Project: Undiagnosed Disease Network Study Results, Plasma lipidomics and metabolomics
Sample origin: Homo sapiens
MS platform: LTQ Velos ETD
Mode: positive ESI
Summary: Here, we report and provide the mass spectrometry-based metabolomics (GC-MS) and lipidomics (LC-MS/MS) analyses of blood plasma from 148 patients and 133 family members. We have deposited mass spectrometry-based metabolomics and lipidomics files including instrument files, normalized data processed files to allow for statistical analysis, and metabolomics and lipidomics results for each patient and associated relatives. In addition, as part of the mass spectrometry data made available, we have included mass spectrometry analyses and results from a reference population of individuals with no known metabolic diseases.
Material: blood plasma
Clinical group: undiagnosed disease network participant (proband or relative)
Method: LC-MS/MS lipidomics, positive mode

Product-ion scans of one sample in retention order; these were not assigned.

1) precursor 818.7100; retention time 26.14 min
518.3866  6, 519.3821  13, 520.3824  18, 521.3751  24, 522.3951  17, 523.3936  16
544.3685  6, 545.3619  7, 546.3879  7, 547.3708  8, 572.3865  6, 573.4236  10
574.4296  6, 575.4139  7, 600.4368  12, 601.4498  20, 783.5795  15, 801.5645  100

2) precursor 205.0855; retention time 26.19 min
97.1037  2, 104.0419  22, 105.0896  3, 108.9996  3, 148.9467  100, 149.9309  2
163.0008  3, 164.0154  18, 187.0307  15

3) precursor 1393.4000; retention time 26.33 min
553.2543  12, 642.6272  18, 681.7189  18, 1000.9630  11, 1015.9851  11, 1040.3461  14
1114.5929  12, 1148.8317  64, 1275.2534  15, 1329.9934  24, 1330.9453  23, 1332.9547  19
1348.1632  24, 1358.6309  28, 1361.3668  18, 1375.1696  51, 1376.2402  100, 1391.8229  29

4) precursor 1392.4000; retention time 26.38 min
827.7661  13, 1012.6571  19, 1013.9359  11, 1135.5388  12, 1206.0099  10, 1234.2021  14
1242.2245  14, 1260.1171  22, 1277.8619  9, 1302.1185  12, 1318.2385  14, 1330.6350  28
1333.3309  30, 1335.2791  37, 1346.7006  10, 1373.6516  9, 1374.3722  43, 1375.1655  100

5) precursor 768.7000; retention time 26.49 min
467.3832  28, 468.3980  60, 469.3812  48, 493.3979  36, 494.4194  98, 495.4183  100
496.4154  38, 497.4039  37, 521.4758  18, 522.4457  61, 523.4335  71, 524.4423  20
525.4448  21, 550.4984  52, 551.4699  66, 578.4883  31, 579.4813  50, 751.6384  31

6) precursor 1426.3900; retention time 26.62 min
324.9508  18, 327.0673  9, 341.0405  47, 342.0563  8, 343.3083  25, 355.0118  87
356.1140  25, 357.1206  24, 429.1592  100, 430.1543  43, 431.1198  43, 503.1147  43
504.1404  14, 505.1792  17, 1390.8318  8, 1393.1254  11, 1408.6432  18, 1426.4081  14

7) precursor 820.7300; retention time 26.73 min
520.4219  9, 521.3928  19, 522.3860  32, 523.3970  48, 524.4009  35, 525.3956  37
545.4061  14, 546.3972  49, 547.3692  60, 548.4016  17, 549.4004  20, 574.4131  37
575.3914  52, 576.4354  16, 577.4091  21, 603.4398  10, 785.5936  33, 803.5702  100

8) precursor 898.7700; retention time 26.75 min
597.4378  3, 598.5168  7, 599.4963  15, 600.5072  28, 601.4705  29, 602.4753  7
603.5081  6, 643.4312  2, 863.6984  5, 880.8253  16, 881.7041  100

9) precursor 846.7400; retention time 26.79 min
546.4901  7, 547.4734  10, 548.5134  13, 549.5096  24, 550.4984  27, 551.4911  27
571.4814  4, 572.4973  15, 573.4951  23, 574.4907  12, 575.5151  18, 576.5501  3
577.5182  5, 600.5335  11, 601.5117  16, 603.6209  4, 811.6656  17, 829.6648  100

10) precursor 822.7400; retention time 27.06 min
521.4731  31, 522.4676  91, 523.4679  90, 524.4922  10, 525.4794  10, 547.4880  23
548.4671  63, 549.4918  100, 550.4923  73, 551.4674  85, 575.4769  8, 576.5120  36
577.4954  51, 578.5173  19, 579.5046  26, 604.5443  8, 605.5153  13, 805.6330  48

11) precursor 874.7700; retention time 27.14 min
573.4971  8, 574.4798  26, 575.4671  37, 576.4735  42, 577.4503  37, 578.4739  3
599.5002  6, 600.5157  19, 601.4644  27, 602.4763  22, 603.4620  23, 839.6575  9
856.6980  15, 857.6596  100

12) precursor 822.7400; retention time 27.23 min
521.3981  8, 522.3945  20, 523.4041  51, 524.4249  99, 525.4226  100, 547.4064  22
548.4274  78, 549.4092  100, 550.4302  27, 551.4178  33, 553.4319  6, 575.5033  14
576.4741  53, 577.4502  72, 578.4919  11, 579.5211  14, 787.6910  5, 805.5817  20

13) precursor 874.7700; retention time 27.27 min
573.5018  3, 574.4722  11, 575.5098  20, 576.5037  30, 577.4963  30, 578.5219  11
579.5162  10, 599.4998  7, 600.5226  25, 601.4927  34, 602.5106  3, 603.5173  4
839.6678  11, 856.8613  7, 857.7201  100

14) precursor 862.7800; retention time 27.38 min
95.0852  18, 109.1011  12, 263.2369  10, 264.2400  10, 561.4887  16, 562.4911  58
563.4970  83, 564.5065  100, 565.5103  98, 575.5015  21, 576.5067  45, 577.5104  54
587.5015  12, 588.5076  48, 589.5104  62, 591.5274  13, 602.5225  52, 603.5262  63

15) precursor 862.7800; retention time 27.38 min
561.4900  13, 562.5033  42, 563.4990  62, 564.5201  61, 565.4898  68, 575.5114  18
576.5045  35, 577.4838  36, 587.5237  14, 588.5101  42, 589.4890  51, 590.5018  10
591.5258  11, 601.5114  12, 602.5154  46, 603.4957  52, 827.7366  15, 845.7371  100

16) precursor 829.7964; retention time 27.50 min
95.0853  7, 109.1010  4, 121.1011  2, 123.1168  3, 225.2211  10, 272.2965  7
299.2583  3, 523.4716  44, 570.5474  100

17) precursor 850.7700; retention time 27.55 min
549.5175  30, 550.5523  100, 551.5109  94, 552.5164  3, 553.5234  3, 575.5636  16
576.5658  63, 577.5547  83, 578.5381  43, 579.5100  51, 603.5668  3, 604.5668  14
605.5516  19, 833.6949  33

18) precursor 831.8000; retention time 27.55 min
523.4658  11, 524.4630  35, 525.4594  35, 549.4628  7, 570.5592  25, 571.5663  88
572.5241  100, 575.4658  12, 577.5832  5, 603.4990  3, 813.7628  3, 814.7266  8

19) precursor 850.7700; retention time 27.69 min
549.5056  8, 550.5236  24, 551.5184  41, 552.5279  62, 553.5056  63, 575.5442  23
576.5281  80, 577.5067  100, 578.5075  16, 579.5677  17, 604.5630  3, 605.5362  4
815.7909  3, 833.6936  15

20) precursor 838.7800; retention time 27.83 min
523.3987  8, 537.4651  23, 538.4636  71, 539.4452  71, 550.4284  12, 551.4459  21
552.4794  23, 553.4559  26, 563.5248  25, 564.5065  88, 565.4486  100, 566.4407  7
567.4722  7, 577.5159  12, 578.4997  42, 579.4838  48, 593.4953  10, 821.7041  18

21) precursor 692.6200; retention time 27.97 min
369.3208  37, 370.3200  100, 371.3143  55, 492.3638  2, 617.6388  2, 657.5933  2
674.6096  12, 675.5555  46

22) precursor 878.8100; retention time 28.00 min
577.4524  33, 578.4919  100, 579.4557  94, 603.4645  14, 604.5082  47, 605.4951  56
860.9260  3, 861.7021  20

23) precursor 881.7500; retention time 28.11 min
577.5386  14, 578.5583  2, 579.5662  4, 580.5577  5, 581.5456  4, 597.5296  10
599.5143  92, 600.4860  6, 601.5219  6, 603.5496  9, 605.6479  2, 606.5625  3
607.5432  3, 625.5241  78, 626.5779  5, 881.7504  100

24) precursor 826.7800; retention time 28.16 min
523.3950  3, 524.4333  8, 525.4154  7, 551.5051  26, 552.4905  90, 553.4315  100
580.5009  4, 581.4991  6

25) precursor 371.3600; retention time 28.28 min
147.0621  37, 161.0911  36, 162.0519  40, 190.0759  39, 204.1535  45, 216.1151  47
230.1800  36, 234.1683  43, 243.1660  41, 244.1504  100, 245.1749  48, 258.1760  47
259.2126  49, 260.1802  68, 261.2671  33, 274.2074  43, 288.2166  58, 289.2169  33

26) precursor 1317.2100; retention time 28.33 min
587.0503  5, 885.5802  9, 1062.5143  6, 1082.9882  5, 1184.6694  19, 1185.9506  6
1192.8787  11, 1227.1016  7, 1227.7656  4, 1233.0458  10, 1254.4504  13, 1256.6831  5
1257.4193  5, 1266.9431  4, 1270.8459  12, 1291.8445  13, 1298.9215  100, 1300.0115  54

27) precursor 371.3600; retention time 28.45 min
135.0117  38, 148.0965  38, 161.0610  45, 162.0739  55, 190.0471  40, 204.1080  42
216.1158  38, 234.2162  51, 235.1729  41, 244.1275  100, 245.1140  58, 258.1503  50
259.1689  49, 260.1876  61, 261.1866  38, 274.2608  49, 288.2064  57, 289.2358  57

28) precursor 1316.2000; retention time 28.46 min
680.6136  4, 831.8365  5, 877.9171  5, 913.8392  7, 1118.3621  6, 1184.0903  6
1205.2230  5, 1226.0704  5, 1227.2181  6, 1241.7316  6, 1257.3954  5, 1258.3000  6
1268.0254  19, 1268.7490  9, 1271.2369  6, 1282.0854  6, 1298.0018  100, 1298.9093  85

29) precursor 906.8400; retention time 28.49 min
577.4500  16, 578.4553  40, 579.4352  32, 603.4401  13, 604.4763  44, 605.5122  70
606.5029  100, 607.4653  97, 631.5084  10, 632.5172  40, 633.4864  42, 888.6721  5
889.7111  29

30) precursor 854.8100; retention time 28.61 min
551.5016  22, 552.5172  62, 553.4730  60, 579.5293  25, 580.5547  87, 581.5019  100
599.4604  2

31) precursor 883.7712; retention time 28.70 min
573.4329  3, 577.5422  10, 578.5293  1, 579.5588  9, 599.4938  66, 600.5340  12
601.5159  52, 602.4968  4, 605.5487  10, 609.5200  2, 625.4991  3, 626.5686  6
627.5305  71, 628.5537  6, 883.7660  100

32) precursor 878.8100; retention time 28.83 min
551.4709  10, 576.6712  2, 577.5555  79, 578.5529  22, 579.5078  100, 597.4717  5
599.4905  3, 603.5942  3, 604.6263  15, 605.5507  91, 607.5460  3, 623.4824  6
861.7772  10

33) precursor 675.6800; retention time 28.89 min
109.0995  12, 134.0819  9, 161.1317  13, 173.9973  9, 305.2444  67, 306.2484  100
307.2511  33, 370.3559  35, 371.3554  19, 411.3690  9, 441.4141  12, 477.2324  9
497.4292  12, 556.2501  11, 571.1414  12, 623.7245  9, 642.8998  10

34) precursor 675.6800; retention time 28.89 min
305.3190  57, 306.2215  100, 307.2756  41, 369.3016  24, 370.2795  10, 371.3214  6
657.5211  7, 658.6440  3

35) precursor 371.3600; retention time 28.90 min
136.0636  35, 147.0608  36, 148.1014  34, 162.0627  45, 190.1267  37, 204.1327  36
216.1319  45, 230.1581  44, 234.1801  42, 243.1384  43, 244.1796  100, 245.1909  39
258.2076  57, 259.2436  54, 260.2010  69, 274.2131  56, 288.2361  52, 289.2453  36

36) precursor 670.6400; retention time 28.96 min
295.3513  3, 302.2772  3, 303.1128  100, 339.2788  4, 369.3311  12, 370.3327  18
371.3680  14, 397.3448  4, 423.1599  4, 440.4076  4, 495.2750  3, 539.2772  5
555.3466  8, 583.3683  4, 611.6536  4, 612.3163  3, 652.3799  13, 653.4829  9

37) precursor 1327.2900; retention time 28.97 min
646.5386  25, 675.7868  45, 752.6929  20, 981.8229  27, 990.1799  18, 1035.7255  33
1119.2502  9, 1140.7891  34, 1155.0872  80, 1195.1066  20, 1219.8141  16, 1241.3296  32
1267.8264  100, 1269.1643  79, 1273.1483  22, 1278.3639  30, 1280.9812  10, 1297.2625  25

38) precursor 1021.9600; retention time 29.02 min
369.2814  70, 370.2552  100, 371.3543  26, 650.5492  17, 651.5717  28, 652.5262  47
653.5871  35, 690.5704  13, 691.5073  15, 725.6140  12, 732.6939  12, 733.6590  25
737.5739  15, 738.6512  22, 739.6439  37, 744.6699  13, 745.7084  10, 1003.9229  18

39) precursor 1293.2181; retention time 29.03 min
965.3001  9, 1039.7118  58, 1041.7822  100, 1057.6910  11, 1059.6509  12, 1081.7203  20
1095.3923  13, 1097.7924  21, 1101.7616  12, 1109.9244  11, 1204.9232  12, 1224.0514  11
1231.1187  15, 1233.1769  18, 1246.9142  11, 1263.5090  15, 1275.1259  63, 1275.9591  16

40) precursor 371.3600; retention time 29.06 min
135.0631  48, 136.0418  50, 148.0517  48, 161.0276  49, 162.0958  59, 163.0729  48
190.1229  54, 204.1384  55, 234.1807  68, 235.2303  49, 244.1829  100, 245.1591  74
258.2761  62, 259.2067  64, 260.2677  63, 261.2249  49, 274.3021  49, 288.2210  49

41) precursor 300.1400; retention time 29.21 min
114.1047  100, 139.0414  8, 168.0040  15, 211.8369  20, 215.0443  12, 223.0990  8
229.9940  65, 239.9561  5, 242.2160  14, 245.2036  56, 258.1771  36, 283.2241  60

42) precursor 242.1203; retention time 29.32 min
98.0289  9, 112.1202  4, 156.1947  6, 169.0979  20, 180.1229  5, 181.9753  100
183.0241  12, 184.0839  18, 185.0988  3, 196.0677  17, 199.2291  5, 200.0375  5
206.2596  7, 213.2155  7, 214.2602  6, 223.1559  9, 224.1415  44, 225.2100  17

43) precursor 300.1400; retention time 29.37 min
98.0703  9, 108.0971  16, 111.0844  23, 128.1504  17, 176.1615  10, 195.1660  11
204.1439  8, 216.2024  22, 221.9291  8, 225.2577  20, 239.9521  30, 241.1162  32
245.0680  12, 245.8328  28, 272.2444  11, 282.3539  100, 283.2334  74, 283.9793  8

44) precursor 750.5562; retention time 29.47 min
319.1268  13, 361.0200  13, 390.2325  20, 604.0468  12, 614.1252  30, 626.5331  17
663.4802  34, 665.0798  20, 676.2753  13, 689.6551  13, 690.5338  22, 691.4186  18
692.2741  28, 707.5929  12, 714.4366  18, 716.5948  12, 732.4478  100, 733.4753  32

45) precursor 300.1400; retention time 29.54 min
96.9544  14, 112.0777  11, 124.0694  8, 125.0236  7, 153.1687  18, 156.0285  21
209.2551  16, 224.2115  9, 225.8180  12, 227.2221  10, 230.1805  7, 240.2098  45
245.0704  31, 252.1787  17, 254.9092  7, 264.1525  20, 282.3160  100, 283.1868  71

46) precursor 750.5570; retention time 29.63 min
390.2139  17, 488.3091  21, 589.1127  13, 614.3967  19, 626.5761  19, 636.2299  17
663.4691  24, 665.2745  22, 668.8250  21, 676.4468  14, 690.4116  59, 692.3447  64
704.5562  20, 714.6135  19, 719.8997  14, 731.6743  24, 732.4909  100, 733.4232  22

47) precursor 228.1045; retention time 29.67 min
101.9289  7, 110.1167  6, 111.1373  16, 123.0800  12, 128.0778  7, 134.9750  8
141.1126  7, 152.1150  16, 168.0885  49, 169.2015  45, 170.0970  85, 181.1972  7
182.0741  36, 185.9510  40, 187.0694  63, 192.2135  30, 210.2136  100, 211.1774  84

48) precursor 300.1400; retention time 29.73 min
133.0556  5, 133.8591  13, 138.9983  29, 143.9146  19, 172.8207  4, 176.0368  20
185.1304  8, 186.1419  6, 198.1859  11, 216.1563  3, 223.1465  5, 227.2417  10
241.2807  3, 253.0493  10, 256.1777  5, 258.1734  4, 283.1962  100, 291.1754  13

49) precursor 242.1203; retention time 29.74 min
95.1046  5, 98.1045  8, 144.0831  3, 165.1384  3, 168.0696  3, 169.2116  11
177.0852  4, 182.0438  100, 183.0370  15, 183.9536  3, 196.0380  10, 200.0264  10
206.1890  9, 207.9697  5, 214.2272  5, 223.1102  4, 224.1568  31, 225.2058  16

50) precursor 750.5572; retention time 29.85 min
444.3491  17, 520.4413  13, 579.4218  13, 614.1246  13, 615.1994  26, 626.6519  18
663.4459  24, 665.1321  23, 690.2281  38, 691.2239  15, 692.4683  84, 693.4669  26
704.9006  14, 715.5708  27, 716.5030  13, 731.7742  31, 732.5909  100, 733.7079  47

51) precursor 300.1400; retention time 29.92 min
95.0246  6, 120.9118  7, 139.0568  13, 169.0988  8, 171.1667  6, 180.2040  10
181.0651  6, 186.0034  25, 196.2238  31, 212.1070  10, 228.2773  28, 240.0923  36
244.9286  7, 282.2064  100, 283.2219  90

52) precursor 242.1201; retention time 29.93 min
98.1049  9, 100.0784  4, 108.9158  3, 121.0957  3, 128.0570  6, 154.1248  5
169.1627  16, 181.8665  100, 182.9925  15, 184.1161  13, 196.1762  10, 199.1651  6
200.0291  17, 200.8587  4, 214.2539  6, 223.2279  13, 224.1589  48, 225.1426  16

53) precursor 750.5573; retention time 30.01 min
351.0682  22, 614.0286  46, 615.0897  22, 620.2162  33, 625.6756  20, 626.4633  34
663.4133  47, 665.1542  32, 665.9912  19, 690.4278  90, 691.4227  19, 692.2889  89
704.4363  19, 714.4238  22, 731.9284  51, 732.7711  100, 733.7734  29, 742.0552  31

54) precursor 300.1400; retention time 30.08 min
98.0199  7, 100.0626  12, 109.0502  5, 111.9964  19, 121.0471  6, 132.9979  26
168.0208  8, 186.0229  6, 194.1513  23, 210.1781  18, 211.0375  28, 212.2586  5
215.2274  5, 239.9927  43, 264.0224  12, 270.9289  10, 282.1072  32, 283.1524  100

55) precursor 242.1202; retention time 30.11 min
98.1296  10, 108.0392  3, 122.0940  3, 154.1124  4, 155.1795  2, 159.1910  4
167.9940  6, 180.0414  2, 182.0116  100, 182.8864  15, 184.1948  8, 196.1216  8
199.8870  11, 206.2325  3, 213.2646  5, 223.0255  7, 224.1933  52, 225.1071  23

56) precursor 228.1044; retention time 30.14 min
124.1239  13, 126.1307  14, 154.0733  15, 155.1823  14, 167.9929  100, 169.0471  26
170.1206  86, 172.1606  14, 182.1904  11, 186.0936  22, 187.0813  55, 188.1289  11
192.1493  70, 193.1824  32, 199.8962  20, 204.7830  13, 210.1808  65, 211.1346  95

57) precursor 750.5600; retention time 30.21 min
390.3517  34, 607.3212  14, 614.3288  14, 617.5697  14, 620.4213  38, 626.5455  16
663.5164  15, 665.1926  39, 690.3470  40, 691.2093  26, 692.3144  74, 704.2532  23
714.5851  22, 715.4560  38, 723.3445  18, 731.9052  55, 732.6691  100, 733.5816  28

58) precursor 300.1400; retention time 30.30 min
80.9182  22, 89.9409  11, 106.0307  12, 113.0279  10, 122.1626  35, 123.0812  17
155.1472  31, 167.9977  5, 189.0656  40, 200.1326  22, 202.2049  11, 225.2448  15
239.9754  32, 245.1886  35, 253.9662  25, 264.2273  10, 282.1199  44, 283.2043  100

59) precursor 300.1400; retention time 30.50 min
133.0882  4, 158.0418  9, 186.0208  3, 193.0454  14, 209.0351  13, 211.0260  29
214.0855  28, 222.0345  26, 223.1938  14, 224.1078  10, 240.0379  41, 254.2090  14
256.1863  5, 258.1230  23, 264.1870  15, 265.2841  8, 282.1483  78, 283.1199  100

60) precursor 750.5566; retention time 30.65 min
518.3067  18, 564.8678  19, 614.2258  54, 615.2331  23, 626.5143  36, 663.3718  45
664.4914  19, 665.5857  64, 690.5358  51, 692.1174  96, 704.4003  19, 714.3998  30
715.6190  37, 716.4062  29, 720.1478  30, 731.4343  29, 732.5295  100, 733.4908  33

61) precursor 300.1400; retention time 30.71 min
105.1002  21, 144.0719  9, 153.1969  24, 161.1757  17, 193.0137  14, 194.0246  17
209.2312  38, 218.0722  37, 221.2036  28, 222.0463  26, 240.2163  64, 241.1912  6
243.1121  14, 245.1953  43, 254.2812  57, 265.0179  11, 282.1259  42, 283.2357  100

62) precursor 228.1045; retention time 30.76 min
110.1484  6, 112.1332  14, 140.1666  15, 150.9852  8, 156.1361  7, 158.0482  6
168.0139  100, 169.0059  36, 170.0520  54, 182.1196  12, 184.9222  13, 186.0044  34
186.8937  39, 192.1591  41, 193.1588  33, 209.1976  7, 210.1263  76, 211.0240  80

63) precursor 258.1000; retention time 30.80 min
110.0228  5, 125.1244  4, 128.1143  11, 135.0690  7, 149.9953  6, 184.9677  4
186.0133  8, 198.0106  11, 198.9885  19, 200.0034  7, 213.1625  20, 217.2720  7
222.2426  7, 223.1821  11, 228.1114  4, 230.1872  7, 240.1242  76, 241.0460  100

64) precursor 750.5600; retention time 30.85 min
390.2408  24, 614.1888  38, 615.1166  18, 626.5971  36, 649.1894  16, 661.6776  21
663.3416  19, 665.2759  45, 672.4636  17, 690.2939  100, 691.6067  57, 692.3431  67
693.1606  24, 714.3573  31, 718.3444  16, 731.7715  18, 732.7158  46, 733.6356  56

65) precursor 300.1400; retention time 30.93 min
114.0651  9, 128.0452  7, 138.0078  9, 160.0768  24, 162.0206  19, 190.0590  8
193.9983  6, 219.9495  5, 241.0223  19, 242.0834  17, 243.0052  54, 254.1781  20
265.0974  9, 282.1236  70, 283.0837  100

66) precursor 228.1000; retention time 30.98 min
109.1314  7, 111.0348  10, 167.9636  87, 169.1383  21, 170.1329  47, 172.0639  8
180.1428  10, 182.0654  29, 182.8820  7, 184.1982  12, 186.0874  39, 186.9603  45
192.0938  21, 193.2473  24, 200.0487  22, 200.8389  7, 210.2518  100, 211.0261  97

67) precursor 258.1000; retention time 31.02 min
97.1055  5, 128.0206  7, 166.0856  6, 180.0204  7, 196.0541  6, 198.1031  13
199.0251  7, 202.0111  5, 205.0795  6, 212.1463  6, 213.0617  13, 216.1563  11
218.0655  11, 223.0972  13, 226.1353  8, 230.0059  7, 240.1214  98, 241.0096  100

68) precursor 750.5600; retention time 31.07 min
553.8337  19, 574.5411  18, 614.2773  36, 619.9843  16, 621.5211  18, 662.5219  20
663.5530  31, 665.3955  58, 676.5649  16, 690.2803  45, 691.1769  16, 692.3987  91
693.4556  18, 714.4407  34, 715.6267  32, 731.6064  20, 732.6066  100, 733.6531  46

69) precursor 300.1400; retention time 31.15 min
68.9315  11, 84.0952  18, 127.0105  13, 138.0370  6, 159.0513  11, 185.9260  9
193.9182  7, 223.1607  38, 226.2248  8, 240.2026  59, 244.9331  21, 259.2333  16
264.2375  49, 265.0260  8, 272.3260  33, 277.2583  21, 282.1968  90, 283.1327  100

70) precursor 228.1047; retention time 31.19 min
98.0841  10, 139.9554  12, 150.0768  15, 151.9861  12, 153.0486  8, 165.1176  10
168.0417  60, 169.0426  53, 170.0793  66, 175.2231  8, 182.2218  24, 186.1915  24
186.9979  39, 187.9607  10, 192.2416  60, 193.1634  23, 210.1489  100, 211.1202  65

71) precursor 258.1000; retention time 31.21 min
106.0177  6, 113.0725  9, 128.0348  16, 129.1255  8, 140.9750  6, 172.1566  10
198.0956  13, 199.0285  7, 200.0799  6, 212.1057  8, 212.9809  7, 216.1522  11
222.0058  9, 223.1023  17, 226.2200  7, 229.1509  7, 240.0641  100, 241.1226  87

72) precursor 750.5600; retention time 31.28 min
390.2579  23, 614.2069  31, 626.5657  29, 663.4630  34, 665.2922  58, 673.5405  20
676.0339  32, 689.8727  29, 690.5068  63, 691.2649  41, 692.3964  76, 693.3784  28
703.5260  21, 714.5206  22, 715.5738  54, 731.7551  28, 732.5462  100, 733.5268  28

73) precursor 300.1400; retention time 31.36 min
83.0153  54, 98.0730  9, 101.0966  26, 113.0891  51, 114.0671  39, 168.1115  48
171.1712  13, 212.2195  93, 216.1578  42, 224.7526  11, 227.8651  38, 240.1766  27
240.8634  32, 245.0282  22, 258.0862  82, 272.3349  67, 282.3040  100, 283.2715  82

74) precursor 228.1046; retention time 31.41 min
111.1165  12, 114.0331  10, 141.0390  11, 152.0194  8, 167.9667  57, 169.1049  24
169.9256  50, 182.0402  12, 183.1655  9, 186.0561  21, 186.9130  44, 191.1221  12
192.1057  66, 193.1431  25, 200.1220  16, 204.9909  15, 210.0026  100, 210.9684  65
